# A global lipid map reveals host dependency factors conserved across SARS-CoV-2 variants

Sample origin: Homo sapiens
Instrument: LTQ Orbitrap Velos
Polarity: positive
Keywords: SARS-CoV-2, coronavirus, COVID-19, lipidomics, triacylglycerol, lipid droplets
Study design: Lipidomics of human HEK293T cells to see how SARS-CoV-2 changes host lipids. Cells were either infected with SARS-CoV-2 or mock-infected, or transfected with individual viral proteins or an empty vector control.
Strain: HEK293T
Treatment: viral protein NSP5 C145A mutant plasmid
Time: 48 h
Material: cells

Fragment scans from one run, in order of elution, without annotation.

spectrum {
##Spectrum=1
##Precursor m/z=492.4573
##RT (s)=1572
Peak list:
> 492.4565 : 999
> 491.4446 : 300
> 492.3677 : 46
> 491.3570 : 12
}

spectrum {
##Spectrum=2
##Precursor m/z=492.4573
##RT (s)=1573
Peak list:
> 264.2634 : 999
> 393.4782 : 897
> 432.2842 : 764
> 394.4364 : 719
> 464.4350 : 710
> 379.4246 : 677
> 351.3707 : 665
> 475.3484 : 586
> 408.5024 : 582
> 463.5048 : 564
> 352.3525 : 556
> 311.0165 : 494
> 299.2807 : 444
> 254.3187 : 419
> 436.4668 : 405
> 255.2875 : 352
> 271.2461 : 349
> 447.3445 : 347
> 450.5302 : 342
> 410.3974 : 341
> 314.3759 : 337
> 211.1625 : 337
> 267.2822 : 327
> 285.3166 : 324
> 422.4604 : 323
> 395.3937 : 308
> 368.8214 : 299
> 326.2899 : 298
}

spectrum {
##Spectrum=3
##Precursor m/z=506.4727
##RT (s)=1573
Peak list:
> 506.4724 : 999
> 505.4605 : 255
> 506.3757 : 38
> 505.3632 : 9
}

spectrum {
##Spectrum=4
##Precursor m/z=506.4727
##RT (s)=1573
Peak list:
> 488.5468 : 999
> 487.5444 : 680
> 449.5473 : 449
> 394.4100 : 379
> 489.4875 : 366
> 446.5446 : 310
> 381.3742 : 288
> 410.3952 : 271
> 421.4978 : 243
> 396.3454 : 216
> 464.4681 : 211
> 380.3680 : 208
> 423.4197 : 203
> 462.4760 : 190
> 436.4688 : 188
}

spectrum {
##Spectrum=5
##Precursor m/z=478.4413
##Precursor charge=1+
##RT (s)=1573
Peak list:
> 478.4415 : 999
> 477.4295 : 309
> 478.3549 : 55
> 477.3429 : 15
> 478.3121 : 7
}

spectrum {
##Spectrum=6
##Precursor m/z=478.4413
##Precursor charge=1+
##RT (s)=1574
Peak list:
> 460.4136 : 999
> 418.3173 : 332
> 380.4032 : 193
> 459.2739 : 191
> 297.1747 : 189
> 379.3492 : 176
> 461.3723 : 175
> 408.4577 : 168
> 407.3722 : 155
> 337.2085 : 153
> 394.3658 : 148
> 420.3274 : 141
> 365.3069 : 139
> 435.7809 : 139
> 160.0495 : 138
> 382.2745 : 124
> 393.3950 : 115
> 299.3725 : 114
> 243.2419 : 113
> 183.1620 : 112
> 312.3825 : 108
> 313.2975 : 108
> 227.1937 : 106
> 163.1902 : 104
> 338.2181 : 102
> 432.3821 : 99
> 450.3477 : 96
> 268.2029 : 95
> 201.1870 : 94
> 281.2498 : 92
> 442.5403 : 89
> 198.1010 : 85
> 339.3956 : 83
> 270.2165 : 81
> 175.2258 : 76
> 404.3395 : 76
}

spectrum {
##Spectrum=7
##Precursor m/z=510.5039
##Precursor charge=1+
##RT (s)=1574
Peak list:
> 510.5032 : 999
> 509.4916 : 425
> 510.4111 : 115
> 509.3994 : 28
> 510.6135 : 6
}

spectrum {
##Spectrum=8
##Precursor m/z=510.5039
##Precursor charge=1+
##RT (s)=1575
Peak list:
> 492.4858 : 999
> 493.4332 : 794
> 491.4774 : 702
> 440.4608 : 223
> 412.5029 : 198
> 411.2373 : 193
> 439.3697 : 176
}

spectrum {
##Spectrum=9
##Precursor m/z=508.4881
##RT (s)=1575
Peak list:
> 508.4886 : 999
> 507.4770 : 352
> 508.3983 : 62
> 507.3296 : 34
> 508.3416 : 14
> 507.3909 : 11
> 507.3735 : 10
}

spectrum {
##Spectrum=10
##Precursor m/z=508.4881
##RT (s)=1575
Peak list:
> 490.5754 : 999
> 489.6741 : 410
> 491.5877 : 399
> 438.4873 : 269
> 437.4296 : 248
> 410.4529 : 242
}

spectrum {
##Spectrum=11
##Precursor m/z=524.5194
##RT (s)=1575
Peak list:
> 524.5191 : 999
> 523.5078 : 504
> 524.4291 : 135
> 523.4185 : 36
> 523.5997 : 24
> 524.3715 : 6
}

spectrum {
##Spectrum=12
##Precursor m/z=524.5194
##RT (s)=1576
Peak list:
> 506.5100 : 999
> 505.4938 : 756
> 507.4029 : 507
> 425.4425 : 307
> 481.5023 : 284
> 482.4380 : 218
> 453.4961 : 208
> 239.2911 : 195
> 454.5375 : 170
}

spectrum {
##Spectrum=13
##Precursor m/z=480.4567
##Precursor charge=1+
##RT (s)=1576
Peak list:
> 480.4568 : 999
> 479.4451 : 339
> 480.3685 : 67
> 479.3572 : 15
}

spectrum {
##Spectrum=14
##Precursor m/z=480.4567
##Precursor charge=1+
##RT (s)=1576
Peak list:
> 462.5251 : 999
> 339.3958 : 347
> 382.3870 : 299
> 408.8212 : 277
> 381.4542 : 257
> 409.4998 : 214
> 367.4503 : 192
> 396.3931 : 189
> 355.3940 : 143
> 420.3683 : 143
> 395.3900 : 140
> 410.4820 : 130
> 437.4063 : 129
> 297.2461 : 127
> 341.3095 : 126
> 312.2679 : 117
> 366.3702 : 110
> 173.1887 : 104
> 231.0645 : 100
> 422.4704 : 98
> 177.0209 : 93
> 406.4398 : 91
> 109.1149 : 90
> 434.5118 : 90
> 255.2562 : 89
> 340.3897 : 88
> 184.1858 : 87
> 363.2790 : 85
> 424.4676 : 85
> 245.2960 : 81
> 383.3856 : 79
}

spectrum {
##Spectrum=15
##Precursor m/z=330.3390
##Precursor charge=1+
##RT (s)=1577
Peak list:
> 135.1021 : 999
> 191.8405 : 449
> 284.1856 : 414
> 163.1746 : 330
> 319.0506 : 285
> 313.2851 : 279
> 236.2524 : 270
> 218.2296 : 256
> 179.2165 : 243
> 206.2011 : 242
> 288.3394 : 220
> 117.0878 : 218
> 164.1664 : 218
> 115.0668 : 201
> 302.2829 : 194
> 260.1115 : 186
> 121.1631 : 157
> 118.0760 : 157
> 122.1562 : 110
> 226.1163 : 104
> 289.0009 : 81
> 286.2871 : 72
}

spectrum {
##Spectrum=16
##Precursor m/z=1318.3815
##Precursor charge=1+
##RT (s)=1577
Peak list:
> 1272.4471 : 999
> 657.5428 : 696
> 714.7045 : 500
> 1281.2338 : 494
> 744.4329 : 492
> 1301.2957 : 459
> 1222.1786 : 455
> 682.6022 : 453
> 1153.7974 : 404
> 1008.9423 : 372
> 1233.0720 : 335
> 1276.2928 : 309
> 715.3795 : 293
> 1183.1171 : 275
> 481.5352 : 264
> 1085.1902 : 218
> 466.5508 : 216
> 1208.5638 : 197
> 990.0730 : 164
> 1152.1237 : 163
> 1302.1470 : 135
> 1269.0902 : 119
> 1287.1824 : 91
}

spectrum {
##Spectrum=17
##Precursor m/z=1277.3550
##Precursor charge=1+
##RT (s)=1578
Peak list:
> 429.0929 : 999
> 355.0959 : 936
> 281.0048 : 492
> 503.1127 : 479
> 341.0155 : 439
> 430.1825 : 359
> 356.0958 : 342
> 431.1012 : 320
> 1260.2118 : 270
> 504.1166 : 222
> 342.1636 : 178
> 282.1066 : 167
> 505.1254 : 164
> 357.1206 : 159
> 283.0616 : 154
> 1242.5728 : 153
> 1244.3101 : 145
> 1218.2632 : 131
> 325.1505 : 107
> 267.0207 : 101
> 327.0732 : 101
> 1243.3589 : 92
> 577.2275 : 90
> 415.1235 : 85
> 265.0032 : 83
> 416.1936 : 75
> 343.0670 : 75
> 1202.2117 : 72
> 370.1162 : 70
> 326.0540 : 64
> 1196.9423 : 64
> 1142.0283 : 60
> 1178.3591 : 59
> 1245.8981 : 58
> 887.9824 : 58
> 1190.7480 : 58
}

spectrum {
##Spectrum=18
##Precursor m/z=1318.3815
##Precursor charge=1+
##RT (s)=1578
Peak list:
> 1300.2107 : 999
> 1256.4318 : 651
> 1302.5121 : 359
> 1064.1277 : 356
> 729.6634 : 346
> 1258.1090 : 340
> 1309.6134 : 306
> 741.5903 : 293
> 861.7818 : 281
> 621.6700 : 272
> 1259.4341 : 259
> 1232.0441 : 225
> 1018.9835 : 216
> 1196.1510 : 186
> 743.7396 : 183
> 667.5482 : 180
> 923.4454 : 179
> 1014.2219 : 176
> 1096.1067 : 173
> 727.7228 : 168
> 702.3804 : 161
> 740.7480 : 149
> 1274.0898 : 133
> 758.6651 : 132
> 988.0051 : 118
> 1175.1255 : 117
> 1234.1838 : 110
> 1275.2976 : 106
> 1272.0803 : 104
> 997.7947 : 102
> 926.0975 : 102
> 1230.1898 : 90
> 1297.9680 : 87
> 1189.1899 : 79
> 1216.3887 : 61
> 1255.6821 : 55
}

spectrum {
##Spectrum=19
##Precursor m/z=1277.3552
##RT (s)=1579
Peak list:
> 355.1320 : 999
> 429.0944 : 924
> 281.0933 : 685
> 1259.1614 : 373
> 341.1180 : 355
> 356.1394 : 344
> 503.1635 : 313
> 504.1707 : 285
> 430.1190 : 283
> 325.0723 : 246
> 342.0436 : 172
> 1243.9924 : 162
> 1245.8199 : 115
> 416.1550 : 115
> 1021.6041 : 107
> 415.1481 : 102
> 267.0590 : 98
> 1218.1379 : 96
> 1260.0839 : 94
> 674.5746 : 93
> 1233.1320 : 87
> 1241.2524 : 84
> 502.4401 : 84
> 282.0232 : 81
> 549.7382 : 77
> 702.6080 : 76
> 1231.5481 : 73
> 700.6396 : 72
> 327.1130 : 71
> 716.6091 : 70
> 1071.1573 : 65
> 328.1198 : 59
> 554.5377 : 58
> 369.2831 : 58
> 370.1836 : 56
> 672.3386 : 55
}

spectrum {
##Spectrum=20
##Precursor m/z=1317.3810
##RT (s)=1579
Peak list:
> 1299.1711 : 999
> 1281.3202 : 216
> 1285.9033 : 213
> 1259.2153 : 209
> 1308.8052 : 202
> 1023.1766 : 199
> 1271.2329 : 186
> 1300.0985 : 186
> 1203.0798 : 176
> 1257.4281 : 171
> 844.8195 : 169
> 1273.0511 : 154
> 786.9418 : 151
> 844.2003 : 141
> 875.8067 : 133
> 1285.1444 : 105
> 740.7855 : 101
> 1255.2173 : 100
> 908.7969 : 93
> 1267.1104 : 86
> 1004.7036 : 81
> 732.7696 : 81
> 1089.6772 : 80
> 1288.9698 : 80
> 1272.0043 : 79
> 854.9229 : 77
> 1145.2314 : 77
> 723.8445 : 75
> 1053.1467 : 69
> 694.4165 : 68
> 924.5815 : 66
> 1125.3965 : 65
> 688.3589 : 64
> 1183.2607 : 63
> 944.5136 : 58
> 1246.0573 : 55
}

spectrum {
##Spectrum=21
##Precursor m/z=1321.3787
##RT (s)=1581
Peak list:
> 1303.2186 : 999
> 535.6143 : 418
> 1263.0507 : 412
> 742.7135 : 334
> 1154.8250 : 327
> 1203.1227 : 313
> 1193.9705 : 289
> 718.6351 : 279
> 746.9374 : 243
> 1207.0391 : 242
> 710.8875 : 239
> 976.9282 : 236
> 760.6203 : 221
> 914.7208 : 217
> 878.8781 : 179
> 1236.2062 : 173
> 625.6860 : 170
> 1021.0801 : 164
> 796.7668 : 159
> 1215.1254 : 154
> 879.9449 : 151
> 744.4796 : 150
> 484.4279 : 149
> 1292.2305 : 147
> 926.8585 : 139
> 1123.1951 : 136
> 732.5173 : 135
> 713.4810 : 133
> 998.9643 : 133
> 717.5580 : 127
> 670.5588 : 124
> 1277.0569 : 123
> 1294.2169 : 86
> 863.5101 : 85
> 919.4707 : 73
> 896.1061 : 65
}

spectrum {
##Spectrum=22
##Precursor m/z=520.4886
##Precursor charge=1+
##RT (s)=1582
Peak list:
> 520.4886 : 999
> 264.2694 : 6
}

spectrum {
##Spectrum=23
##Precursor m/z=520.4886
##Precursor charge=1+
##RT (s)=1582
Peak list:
> 502.5271 : 999
> 503.4131 : 328
> 264.3092 : 317
> 501.4696 : 254
> 421.5152 : 151
> 423.4735 : 96
> 366.4002 : 88
> 422.4402 : 85
> 492.5370 : 75
> 323.3172 : 70
> 424.3784 : 68
> 463.3660 : 67
> 436.5350 : 62
> 408.3474 : 61
> 396.2903 : 60
> 437.5017 : 59
> 460.4042 : 59
> 477.6592 : 58
> 407.4534 : 55
}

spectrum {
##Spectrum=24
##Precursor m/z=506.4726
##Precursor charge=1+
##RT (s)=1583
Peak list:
> 506.4723 : 999
> 505.4606 : 216
> 506.3869 : 29
> 506.3706 : 27
> 506.5836 : 10
> 505.3731 : 6
> 506.3281 : 5
}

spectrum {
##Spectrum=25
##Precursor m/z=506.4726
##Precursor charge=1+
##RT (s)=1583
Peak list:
> 488.5209 : 999
> 487.6522 : 652
> 407.4594 : 408
> 489.7878 : 374
> 435.4849 : 325
> 421.1263 : 216
> 436.4443 : 207
}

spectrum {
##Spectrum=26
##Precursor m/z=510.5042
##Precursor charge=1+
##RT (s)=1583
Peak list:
> 510.5033 : 999
> 509.4918 : 396
> 510.4121 : 118
> 509.4009 : 28
> 510.6153 : 9
> 510.3585 : 6
}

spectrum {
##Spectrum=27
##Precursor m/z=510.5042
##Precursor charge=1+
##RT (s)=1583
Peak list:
> 492.5868 : 999
> 491.4994 : 762
> 493.5475 : 603
> 439.4310 : 481
> 453.7004 : 322
> 440.5025 : 249
> 412.4162 : 237
}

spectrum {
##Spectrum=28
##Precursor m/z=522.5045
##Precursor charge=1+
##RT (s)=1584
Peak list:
> 522.5037 : 999
> 521.4920 : 358
> 522.4142 : 67
> 522.5895 : 30
> 522.6095 : 26
> 521.4030 : 18
> 522.6527 : 6
}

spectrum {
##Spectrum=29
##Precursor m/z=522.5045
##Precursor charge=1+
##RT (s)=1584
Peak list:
> 503.6060 : 999
> 504.4804 : 678
> 465.2305 : 290
> 452.4579 : 277
> 423.4923 : 211
> 466.3901 : 196
> 437.4280 : 195
> 273.2305 : 171
}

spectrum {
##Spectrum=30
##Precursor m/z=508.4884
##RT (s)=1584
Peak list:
> 508.4883 : 999
> 507.4768 : 449
> 508.3994 : 65
> 507.3318 : 37
> 508.3419 : 16
> 507.3977 : 13
> 507.3687 : 11
}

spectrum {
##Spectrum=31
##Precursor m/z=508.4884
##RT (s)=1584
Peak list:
> 490.4727 : 999
> 489.5054 : 981
> 491.5519 : 385
> 480.4828 : 307
> 409.4596 : 289
> 411.4492 : 242
> 395.3171 : 240
> 423.4177 : 236
> 437.4403 : 233
> 451.4536 : 230
> 353.3623 : 216
}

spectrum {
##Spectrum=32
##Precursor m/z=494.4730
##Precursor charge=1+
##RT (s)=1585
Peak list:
> 494.4724 : 999
> 493.4606 : 331
> 494.3748 : 75
> 493.3702 : 16
}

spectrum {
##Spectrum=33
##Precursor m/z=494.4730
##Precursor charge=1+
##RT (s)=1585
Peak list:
> 476.5772 : 999
> 439.3374 : 806
> 475.5781 : 805
> 381.4718 : 281
> 437.5003 : 267
> 410.4817 : 236
> 451.1607 : 224
> 479.4872 : 205
> 409.7142 : 197
> 452.4626 : 167
> 299.3549 : 163
> 466.4736 : 161
> 297.3117 : 155
> 149.1525 : 152
> 433.6775 : 150
> 135.1600 : 147
> 367.3818 : 144
> 283.3310 : 144
}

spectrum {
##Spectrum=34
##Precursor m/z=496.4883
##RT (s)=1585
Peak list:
> 496.4880 : 999
> 440.2058 : 6
}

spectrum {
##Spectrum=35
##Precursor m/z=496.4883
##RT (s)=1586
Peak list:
> 440.2277 : 999
> 478.4573 : 472
> 439.2993 : 333
> 477.4375 : 297
> 479.5184 : 215
> 383.3160 : 178
> 425.3781 : 148
> 397.3190 : 127
> 398.4134 : 100
> 436.3956 : 87
> 426.3202 : 84
> 342.0613 : 77
> 271.3261 : 77
> 299.3497 : 75
}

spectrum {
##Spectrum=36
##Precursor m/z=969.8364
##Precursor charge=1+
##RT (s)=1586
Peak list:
> 969.8458 : 999
> 184.0737 : 383
> 951.8361 : 37
> 909.8108 : 33
> 923.8157 : 29
> 324.0246 : 29
> 311.1605 : 21
> 395.4439 : 21
> 348.8161 : 20
> 783.8354 : 20
> 729.5493 : 20
> 351.3059 : 19
> 940.6060 : 19
> 616.3430 : 19
> 588.6934 : 19
> 170.2199 : 18
> 744.7860 : 18
> 125.0001 : 18
> 466.3604 : 17
> 161.8298 : 17
> 157.9887 : 16
}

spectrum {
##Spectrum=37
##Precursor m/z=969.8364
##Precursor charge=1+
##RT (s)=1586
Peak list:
> 969.8506 : 999
> 951.7346 : 533
> 685.5524 : 456
> 909.8482 : 149
> 923.8774 : 120
> 937.8606 : 78
> 933.9928 : 56
> 871.9469 : 44
> 925.8399 : 42
> 933.2800 : 36
> 922.9194 : 33
> 713.6989 : 30
> 952.8566 : 28
> 669.6641 : 27
> 870.8378 : 26
> 899.7108 : 25
> 911.8137 : 25
> 910.9295 : 21
> 827.8032 : 21
> 791.9204 : 20
> 885.7688 : 20
> 937.1391 : 20
> 867.7649 : 20
> 853.9929 : 20
> 857.8796 : 18
> 908.8968 : 18
> 881.9067 : 17
> 940.0983 : 17
> 839.9635 : 17
}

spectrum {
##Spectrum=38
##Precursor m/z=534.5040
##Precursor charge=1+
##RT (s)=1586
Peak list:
> 534.5038 : 999
> 533.4922 : 319
> 534.4183 : 41
> 533.4055 : 7
> 534.3495 : 5
}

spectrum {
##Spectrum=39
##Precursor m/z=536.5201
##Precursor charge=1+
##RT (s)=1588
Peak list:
> 536.5194 : 999
> 535.5079 : 403
> 536.4318 : 80
> 535.4221 : 17
> 536.3613 : 7
}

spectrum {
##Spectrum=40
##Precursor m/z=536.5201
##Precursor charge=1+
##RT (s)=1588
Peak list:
> 518.6752 : 999
> 281.1379 : 287
> 517.4911 : 216
> 503.1076 : 213
}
